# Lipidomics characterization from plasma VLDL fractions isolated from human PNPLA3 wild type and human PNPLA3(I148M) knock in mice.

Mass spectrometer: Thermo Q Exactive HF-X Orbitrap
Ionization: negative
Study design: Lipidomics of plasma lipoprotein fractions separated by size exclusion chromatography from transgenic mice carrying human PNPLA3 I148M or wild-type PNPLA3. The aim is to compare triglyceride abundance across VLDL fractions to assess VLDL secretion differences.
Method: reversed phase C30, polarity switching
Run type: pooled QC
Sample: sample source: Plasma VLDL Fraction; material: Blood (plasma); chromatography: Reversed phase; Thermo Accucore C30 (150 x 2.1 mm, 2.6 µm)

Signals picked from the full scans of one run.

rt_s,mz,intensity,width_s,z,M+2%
962,386.130,7.5e4,11,-,-
962,640.810,6.9e4,20,-,-
963,728.561,1.9e5,7,-,-
964,248.830,1.2e5,18,-,-
964,758.943,8.1e4,5,-,-
964,287.069,7.7e4,28,-,-
964,458.895,7.1e4,14,-,-
968,248.932,1.3e5,6,-,-
969,348.870,2.4e5,4,-,-
969,225.897,8.4e4,17,-,-
969,231.048,7.5e4,31,-,-
969,362.941,7.5e4,29,-,-
969,859.627,7.1e4,5,-,-
969,540.924,6.5e4,11,-,-
969,743.596,6.3e4,16,-,-
969,770.961,1.2e5,27,-,-
969,472.936,9.4e4,12,-,-
969,425.400,9.3e4,33,-,-
969,499.436,9.0e4,12,-,-
969,371.902,7.8e4,39,-,-
970,482.957,1.4e5,10,-,-
970,540.858,1.1e5,15,-,-
970,731.623,1.0e5,26,-,-
970,208.049,9.1e4,5,-,-
970,882.624,9.0e4,11,-,-
970,329.158,8.9e4,51,-,-
970,492.856,8.4e4,18,-,-
970,772.959,7.6e4,23,-,-
970,455.411,7.3e4,8,-,-
970,278.111,7.2e4,17,-,-
971,240.059,2.0e5,5,-,-
971,224.027,1.8e5,4,-,-
971,241.056,1.5e5,5,-,-
971,483.443,1.4e5,26,1,-
971,225.025,1.0e5,5,-,-
971,290.119,9.9e4,18,-,-
971,542.855,9.0e4,4,-,-
971,209.154,8.7e4,10,-,-
971,514.921,8.3e4,10,-,-
971,216.118,7.7e4,15,-,-
971,543.027,7.0e4,5,-,-
971,294.180,6.5e4,8,-,-
972,609.559,1.9e5,8,-,-
972,297.048,1.8e5,4,-,-
972,516.919,1.7e5,14,-,-
972,550.880,1.4e5,10,-,-
972,500.906,1.0e5,9,-,-
972,230.097,8.0e4,10,-,-
972,456.898,7.6e4,7,-,-
972,396.891,7.5e4,12,-,-
972,555.498,7.5e4,7,-,-
972,588.836,6.9e4,7,-,-
972,1029.873,6.4e4,13,-,-
973,484.955,9.5e4,43,-,-
973,466.945,8.5e4,9,-,-
973,677.546,8.4e4,6,-,-
973,273.121,8.1e4,8,-,-
973,264.934,6.6e4,5,-,-
974,467.948,6.9e4,16,-,-
974,522.910,6.9e4,8,-,-
974,238.932,6.4e4,6,-,-
975,288.936,8.7e4,28,-,-
975,399.960,7.0e4,18,-,-
976,356.901,1.7e5,9,-,-
977,248.730,1.1e5,45,-,-
978,259.936,6.6e4,28,-,-
979,249.010,1.7e5,20,-,-
980,858.624,1.5e5,9,1,-
981,640.810,6.4e4,8,-,-
982,248.949,2.5e5,42,-,-
982,552.942,9.2e4,46,-,-
982,227.028,8.2e4,76,-,-
983,306.919,6.6e4,15,-,-
984,756.945,9.9e4,38,-,-
984,301.115,8.0e4,20,-,-
985,690.955,7.4e4,11,-,-
985,334.027,7.2e4,13,-,-
985,266.910,6.3e4,7,-,-
986,843.661,2.6e5,9,1,-
987,238.932,6.2e4,8,-,-
988,814.601,8.9e4,60,-,-
988,616.870,6.9e4,6,-,-
989,288.936,8.4e4,33,-,-
990,230.041,7.7e4,32,-,-
990,1029.872,7.1e4,7,-,-
991,356.901,1.6e5,12,-,-
991,560.876,1.1e5,12,-,-
991,258.916,9.2e4,8,-,-
991,413.091,7.3e4,9,-,-
991,372.127,6.7e4,8,-,-
991,294.179,6.5e4,13,-,-
992,378.919,2.2e5,243,-,-
992,838.948,1.1e5,31,-,-
992,317.966,9.8e4,57,-,-
992,292.091,6.7e4,9,-,-
992,523.510,6.4e4,29,-,-
993,248.937,1.6e5,6,-,-
994,652.829,1.1e5,6,-,-
994,539.505,7.0e4,8,-,-
995,304.914,9.9e4,31,-,-
996,610.843,6.2e4,12,-,-
997,414.125,7.9e4,13,-,-
998,802.577,2.1e5,8,1,-
998,250.159,1.2e5,79,-,-
999,238.008,1.1e5,16,-,-
999,232.932,1.0e5,37,-,-
1000,762.603,8.6e4,13,-,-
1001,582.882,1.1e5,5,-,-
1001,249.120,9.9e4,20,-,-
1001,582.909,7.8e4,13,-,-
1001,259.936,6.8e4,6,-,-
1001,386.130,6.4e4,8,-,-
1002,817.645,1.1e5,11,-,-
1002,358.087,7.3e4,6,-,-
1003,780.592,9.4e4,5,-,-
1003,393.944,6.2e4,10,-,-
1005,719.587,7.2e4,17,-,-
1006,230.097,7.4e4,20,-,-
1007,219.098,9.7e4,20,-,-
1007,702.587,7.5e4,8,-,-
1008,264.934,9.9e4,16,-,-
1008,241.056,8.4e4,4,-,-
1008,231.048,7.0e4,10,-,-
1009,499.436,7.7e4,4,-,-
1009,250.964,6.8e4,5,-,-
1010,262.990,1.1e5,115,-,-
1010,230.041,7.5e4,12,-,-
1011,372.127,9.8e4,33,-,-
1011,472.936,6.9e4,11,-,-
1012,804.593,2.8e5,9,1,-
1012,843.661,1.2e5,10,-,-
1012,346.997,9.4e4,26,-,-
1012,266.910,7.3e4,14,-,-
1012,582.882,6.8e4,6,-,-
1013,224.891,1.5e5,22,-,-
1013,249.117,1.0e5,36,-,-
1013,838.949,7.8e4,8,-,-
1014,758.942,7.9e4,6,-,-
1016,285.909,8.9e4,73,-,-
1016,743.596,6.5e4,11,-,-
1017,348.870,2.8e5,18,-,-
1017,257.939,2.1e5,115,-,-
1017,778.577,1.5e5,6,1,-
1017,356.901,1.4e5,19,-,-
1017,304.914,1.0e5,39,-,-
1017,560.876,9.3e4,6,-,-
1017,230.041,8.4e4,4,-,-
1017,259.936,7.5e4,17,-,-
1018,770.962,1.6e5,14,-,-
1018,814.602,1.3e5,26,-,-
1018,772.959,9.9e4,20,-,-
1018,472.936,9.2e4,5,-,-
1018,701.585,9.2e4,66,-,-
1018,203.060,8.1e4,15,-,-
1018,456.898,7.5e4,15,-,-
1018,454.436,7.2e4,7,-,-
1019,467.448,2.5e5,20,1,-
1019,552.877,1.8e5,11,-,-
1019,538.861,1.8e5,14,-,-
1019,550.880,1.4e5,9,-,-
1019,709.648,1.3e5,10,-,-
1019,484.955,1.1e5,27,-,-
1019,539.505,9.7e4,20,-,-
1019,396.891,9.0e4,19,-,-
1019,586.838,8.2e4,7,-,-
1019,273.120,8.0e4,17,-,-
1019,537.526,7.7e4,10,-,-
1019,247.983,7.4e4,10,-,-
1019,492.856,6.9e4,11,-,-
1019,719.587,6.7e4,13,-,-
1019,542.855,6.5e4,10,-,-
1019,588.835,6.3e4,12,-,-
1020,504.900,2.9e5,8,-,-
1020,502.903,2.4e5,9,-,-
1020,518.916,2.2e5,11,-,-
1020,249.010,1.8e5,9,-,-
1020,506.897,1.7e5,9,-,-
1020,468.942,1.6e5,13,-,-
1020,540.858,1.4e5,11,-,-
1020,536.864,1.3e5,11,-,-
1020,216.118,1.3e5,17,-,-
1020,730.580,1.0e5,8,-,-
1020,425.400,8.8e4,53,-,-
1020,466.945,7.9e4,9,-,-
1021,453.432,2.2e5,10,-,-
1021,427.971,1.6e5,9,-,-
1021,993.652,1.4e5,6,-,-
1021,253.145,1.4e5,23,-,-
1021,248.830,1.1e5,28,-,-
1021,640.810,9.6e4,13,-,-
1021,294.179,9.2e4,8,-,-
1021,300.081,9.0e4,17,-,-
1021,238.008,8.9e4,26,-,-
1021,500.906,8.2e4,23,-,-
1021,514.922,7.8e4,7,-,-
1021,411.385,7.6e4,7,-,-
1021,1029.874,7.6e4,9,-,-
1022,290.119,1.1e5,66,-,-
1022,523.510,9.2e4,24,-,-
1022,208.049,8.7e4,14,-,-
1022,427.156,7.7e4,11,-,-
1022,534.931,6.7e4,18,-,-
1023,355.087,1.2e5,27,-,-
1023,457.167,6.7e4,13,-,-
1023,797.653,1.2e5,7,1,-
1023,482.467,8.6e4,26,-,-
1023,485.162,7.2e4,8,-,-
1023,292.090,6.2e4,12,-,-
1024,443.151,1.4e5,50,-,-
1024,568.893,1.1e5,11,-,-
1024,413.091,1.1e5,14,-,-
1024,358.087,7.1e4,12,-,-
1025,602.854,8.1e4,19,-,-
1025,414.125,7.7e4,25,-,-
1025,341.108,6.4e4,7,-,-
1027,693.653,1.3e5,6,1,-
1027,654.826,1.0e5,35,-,-
1028,703.592,7.4e4,7,-,-
1028,582.909,7.2e4,10,-,-
1029,652.829,8.8e4,13,-,-
1029,550.945,8.2e4,24,-,-
1029,624.860,8.0e4,33,-,-
1031,656.823,1.2e5,59,-,-
1031,231.048,6.9e4,12,-,-
1031,616.871,6.4e4,10,-,-
1031,369.103,1.3e5,13,-,-
1032,247.796,1.1e5,78,-,-
1032,287.070,1.0e5,37,-,-
1033,230.041,1.1e5,44,-,-
1033,537.526,7.7e4,16,-,-
1033,920.952,7.0e4,6,-,-
1035,313.047,7.1e4,42,-,-
1036,899.649,1.5e5,8,-,-
1036,248.729,7.6e4,17,-,-
1037,514.894,1.3e5,17,-,-
1037,266.910,7.0e4,22,-,-
1037,241.056,6.6e4,4,-,-
1038,313.079,2.9e5,6,-,-
1038,208.049,7.1e4,8,-,-
1039,240.059,1.0e5,5,-,-
1039,690.955,9.6e4,33,-,-
1039,208.072,8.8e4,41,-,-
1039,250.964,8.2e4,7,-,-
1039,756.945,9.5e4,28,-,-
1039,239.903,8.9e4,9,-,-
1040,224.889,1.3e5,14,-,-
1041,385.939,7.8e4,9,-,-
1041,582.881,7.4e4,6,-,-
1041,317.965,7.3e4,18,-,-
1041,212.988,6.6e4,13,-,-
1042,756.592,1.4e5,7,1,-
1042,500.906,6.3e4,5,-,-
1043,300.082,8.7e4,62,-,-
1043,294.179,6.8e4,21,-,-
1044,828.659,2.4e5,6,1,-
1044,413.091,7.1e4,21,-,-
1046,218.078,9.9e4,13,-,-
1046,306.919,9.5e4,14,-,-
1046,315.083,8.0e4,8,-,-
1047,249.002,2.8e5,19,-,-
1047,624.859,6.8e4,10,-,-
1048,781.608,8.2e4,4,-,-
1049,838.948,1.6e5,13,-,-
1049,292.090,8.5e4,14,-,-
1050,248.949,2.8e5,51,-,-
1050,248.937,1.9e5,16,-,-
1051,219.098,8.9e4,67,-,-
1051,550.945,7.6e4,7,-,-
1051,637.590,7.4e4,5,-,-
1051,640.811,7.0e4,12,-,-
1052,296.982,1.9e5,19,-,-
1053,346.872,2.7e5,9,-,-
1053,315.142,7.4e4,13,-,-
1053,736.586,7.3e4,8,-,-
1053,259.936,6.2e4,19,-,-
1055,224.894,1.3e5,18,-,-
1055,551.541,9.5e4,7,-,-
1055,460.891,7.7e4,6,-,-
1055,386.130,6.4e4,14,-,-
1056,455.411,8.0e4,6,-,-
1056,253.089,7.4e4,16,-,-
1056,203.060,6.4e4,9,-,-
1057,726.645,1.7e5,13,-,-
1057,427.971,1.7e5,10,-,-
1057,372.127,1.4e5,22,-,-
1057,701.585,1.2e5,44,-,-
1057,301.115,1.1e5,27,-,-
1057,216.118,9.9e4,44,-,-
1057,458.895,9.0e4,6,-,-
1057,396.891,8.8e4,7,-,-
1057,411.385,8.7e4,6,-,-
1057,467.948,8.3e4,13,-,-
1057,371.169,8.0e4,8,-,-
1057,500.440,8.0e4,6,-,-
1057,426.952,7.3e4,5,-,-
1057,325.956,7.0e4,26,-,-
1057,504.900,2.7e5,9,-,-
1057,552.877,1.9e5,11,-,-
1057,506.897,1.9e5,8,-,-
1057,482.466,1.1e5,38,-,-
1057,468.451,9.8e4,27,-,-
1057,743.595,9.7e4,10,-,-
1057,472.936,9.4e4,13,-,-
1057,690.955,9.4e4,22,-,-
1057,486.952,7.2e4,10,-,-
1057,522.911,7.2e4,6,-,-
1057,244.106,7.1e4,21,-,-
1057,582.882,7.0e4,22,-,-
1057,297.153,6.7e4,8,-,-
1058,511.474,1.4e5,17,-,-
1058,278.111,1.3e5,66,-,-
1058,568.892,1.2e5,15,-,-
1058,484.955,1.1e5,10,-,-
1058,425.400,9.7e4,7,-,-
1058,466.945,9.5e4,9,-,-
1058,500.906,9.0e4,29,-,-
1058,375.164,8.2e4,16,-,-
1058,304.914,7.8e4,11,-,-
1058,294.179,7.5e4,11,-,-
1058,492.856,6.8e4,6,-,-
1058,719.587,6.7e4,5,-,-
1058,257.126,6.6e4,9,-,-
1058,567.537,6.6e4,12,-,-
1059,518.916,2.4e5,10,-,-
1059,468.942,1.8e5,11,-,-
1059,814.601,1.2e5,13,-,-
1059,652.828,9.1e4,12,-,-
1059,525.490,7.7e4,11,-,-
1059,428.964,7.6e4,16,-,-
1060,273.120,1.1e5,18,-,-
1060,543.027,8.3e4,10,-,-
1060,552.942,7.7e4,10,-,-
1060,228.905,6.8e4,13,-,-
1060,508.894,6.6e4,13,-,-
1060,334.026,6.4e4,7,-,-
1061,983.840,1.9e5,4,1,-
1061,772.958,1.2e5,15,-,-
1061,709.647,9.9e4,37,-,-
1061,249.115,8.1e4,10,-,-
1061,565.557,6.7e4,9,-,-
1062,528.470,9.0e4,21,-,-
1062,250.964,7.9e4,11,-,-
1063,313.079,2.4e5,6,-,-
1063,223.028,2.1e5,6,-,-
1063,264.934,1.0e5,55,-,-
1063,303.132,6.4e4,11,-,-
1064,346.872,2.8e5,8,-,-
1064,348.870,2.7e5,6,-,-
1064,212.988,6.2e4,6,-,-
1064,610.843,8.3e4,41,-,-
1064,356.901,7.6e4,7,-,-
1065,248.730,1.1e5,12,-,-
1065,455.411,6.6e4,8,-,-
1067,329.158,1.1e5,35,-,-
1068,292.090,8.3e4,29,-,-
1068,374.907,6.8e4,5,-,-
1069,285.909,1.0e5,14,-,-
1070,550.944,8.0e4,4,-,-
1070,472.936,6.6e4,10,-,-
1071,838.948,1.4e5,25,-,-
1071,458.895,7.7e4,10,-,-
1071,551.541,7.2e4,16,-,-
1072,346.997,9.0e4,23,-,-
1073,208.049,6.8e4,23,-,-
1074,362.941,1.0e5,70,-,-
1076,212.910,2.8e5,5,-,-
1076,224.894,1.4e5,14,-,-
1076,413.090,9.3e4,34,-,-
1076,439.889,8.4e4,27,-,-
1076,259.936,8.3e4,7,-,-
1076,245.989,7.8e4,32,-,-
1076,567.536,7.5e4,9,-,-
1076,334.027,6.7e4,14,-,-
1076,624.860,6.4e4,13,-,-
1076,238.008,6.3e4,6,-,-
1077,249.023,1.5e5,81,-,-
1077,317.965,6.5e4,5,-,-
1078,362.876,1.1e5,23,-,-
1078,313.047,8.5e4,10,-,-
1078,640.810,6.4e4,21,-,-
1079,399.960,8.9e4,57,-,-
1079,301.526,6.7e4,14,-,-
1079,1080.861,6.5e4,4,-,-
1079,991.901,6.4e4,6,-,-
1080,296.982,1.6e5,25,-,-
1080,840.946,8.2e4,9,-,-
1080,743.596,6.3e4,5,-,-
1080,238.932,6.2e4,7,-,-
1080,761.610,1.2e5,5,-,-
1080,756.945,1.0e5,23,-,-
1080,358.087,8.7e4,39,-,-
1081,760.609,1.4e5,5,-,-
1082,920.951,8.1e4,11,-,-
1082,315.142,7.5e4,8,-,-
1083,227.028,9.4e4,88,-,-
1085,348.870,2.5e5,14,-,-
1085,356.901,9.0e4,5,-,-
1086,313.079,2.1e5,7,-,-
1086,223.028,2.0e5,6,-,-
1086,690.955,1.3e5,12,-,-
